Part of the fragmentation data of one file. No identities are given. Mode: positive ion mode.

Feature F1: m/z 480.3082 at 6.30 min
{"mz": [339.289, 480.309],
 "height": [1000, 176]}

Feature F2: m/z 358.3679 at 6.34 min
{"mz": [358.368],
 "height": [1000]}

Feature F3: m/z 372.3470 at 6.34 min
{"mz": [372.347],
 "height": [1000]}

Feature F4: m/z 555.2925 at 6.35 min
{"mz": [555.292],
 "height": [1000]}

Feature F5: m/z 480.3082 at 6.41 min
{"mz": [480.308],
 "height": [1000]}

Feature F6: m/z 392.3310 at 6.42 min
{"mz": [392.331],
 "height": [1000]}

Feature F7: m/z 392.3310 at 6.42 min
{"mz": [392.331, 69.070],
 "height": [1000, 203]}

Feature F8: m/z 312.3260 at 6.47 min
{"mz": [312.326, 294.316],
 "height": [1000, 67]}

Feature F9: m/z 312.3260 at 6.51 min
{"mz": [312.326, 294.316],
 "height": [1000, 86]}

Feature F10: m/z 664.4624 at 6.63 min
{"mz": [89.060, 133.086],
 "height": [1000, 747]}

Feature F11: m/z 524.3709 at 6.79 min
{"mz": [184.073, 524.371],
 "height": [1000, 575]}

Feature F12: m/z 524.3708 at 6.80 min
{"mz": [184.073, 524.371],
 "height": [1000, 529]}

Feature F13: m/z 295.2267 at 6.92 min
{"mz": [295.227],
 "height": [1000]}

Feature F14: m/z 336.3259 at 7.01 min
{"mz": [336.326, 319.300],
 "height": [1000, 402]}

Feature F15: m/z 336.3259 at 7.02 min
{"mz": [336.326, 319.300],
 "height": [1000, 398]}

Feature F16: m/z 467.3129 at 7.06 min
{"mz": [467.313, 51.924],
 "height": [1000, 49]}

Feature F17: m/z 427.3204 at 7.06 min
{"mz": [69.070, 427.320],
 "height": [1000, 605]}

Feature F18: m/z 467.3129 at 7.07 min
{"mz": [467.313, 427.320, 428.324, 431.315],
 "height": [1000, 892, 283, 45]}

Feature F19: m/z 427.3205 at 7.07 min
{"mz": [427.320],
 "height": [1000]}

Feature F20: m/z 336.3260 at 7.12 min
{"mz": [336.328, 319.286],
 "height": [1000, 916]}

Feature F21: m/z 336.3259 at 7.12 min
{"mz": [336.327, 319.290],
 "height": [1000, 641]}

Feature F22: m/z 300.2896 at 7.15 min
{"mz": [300.290, 62.060],
 "height": [1000, 801]}

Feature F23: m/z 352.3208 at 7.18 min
{"mz": [352.321, 350.326],
 "height": [1000, 441]}

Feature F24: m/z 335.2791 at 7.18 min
{"mz": [57.070, 75.044, 115.112],
 "height": [1000, 706, 694]}

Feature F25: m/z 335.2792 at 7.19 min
{"mz": [57.070, 115.112, 75.044, 59.049, 57.034],
 "height": [1000, 733, 714, 373, 326]}

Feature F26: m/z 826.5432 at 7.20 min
{"mz": [826.543],
 "height": [1000]}

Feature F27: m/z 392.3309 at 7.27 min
{"mz": [392.332, 157.122],
 "height": [1000, 559]}

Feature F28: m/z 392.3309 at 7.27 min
{"mz": [392.331],
 "height": [1000]}

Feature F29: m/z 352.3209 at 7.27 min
{"mz": [352.321, 335.295],
 "height": [1000, 767]}

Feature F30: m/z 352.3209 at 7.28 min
{"mz": [352.321, 335.295],
 "height": [1000, 750]}

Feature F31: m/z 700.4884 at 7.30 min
{"mz": [700.488],
 "height": [1000]}

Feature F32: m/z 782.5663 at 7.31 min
{"mz": [782.566],
 "height": [1000]}

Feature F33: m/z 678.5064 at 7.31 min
{"mz": [678.506],
 "height": [1000]}

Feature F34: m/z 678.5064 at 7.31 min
{"mz": [184.073, 678.501, 86.096],
 "height": [1000, 812, 71]}

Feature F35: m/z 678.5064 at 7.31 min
{"mz": [184.073, 678.501, 86.096],
 "height": [1000, 595, 84]}

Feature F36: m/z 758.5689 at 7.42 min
{"mz": [758.569],
 "height": [1000]}

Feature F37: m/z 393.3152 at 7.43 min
{"mz": [393.315],
 "height": [1000]}

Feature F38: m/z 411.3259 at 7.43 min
{"mz": [411.326],
 "height": [1000]}

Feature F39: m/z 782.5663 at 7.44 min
{"mz": [782.566],
 "height": [1000]}

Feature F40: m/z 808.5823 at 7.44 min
{"mz": [808.582],
 "height": [1000]}

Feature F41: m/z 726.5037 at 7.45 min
{"mz": [726.504],
 "height": [1000]}

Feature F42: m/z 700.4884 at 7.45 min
{"mz": [700.488],
 "height": [1000]}

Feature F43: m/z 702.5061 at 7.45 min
{"mz": [702.504],
 "height": [1000]}

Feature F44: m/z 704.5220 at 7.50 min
{"mz": [704.522],
 "height": [1000]}

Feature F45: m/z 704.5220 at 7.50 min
{"mz": [184.073, 704.521],
 "height": [1000, 750]}

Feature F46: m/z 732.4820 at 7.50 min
{"mz": [732.482],
 "height": [1000]}

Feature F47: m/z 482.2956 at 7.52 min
{"mz": [482.296, 356.228, 355.224],
 "height": [1000, 76, 27]}

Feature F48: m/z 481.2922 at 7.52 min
{"mz": [481.292, 355.224],
 "height": [1000, 103]}

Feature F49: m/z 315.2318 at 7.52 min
{"mz": [69.070, 315.232],
 "height": [1000, 803]}

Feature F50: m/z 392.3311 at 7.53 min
{"mz": [392.331],
 "height": [1000]}

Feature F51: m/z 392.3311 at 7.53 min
{"mz": [392.331, 172.112],
 "height": [1000, 208]}
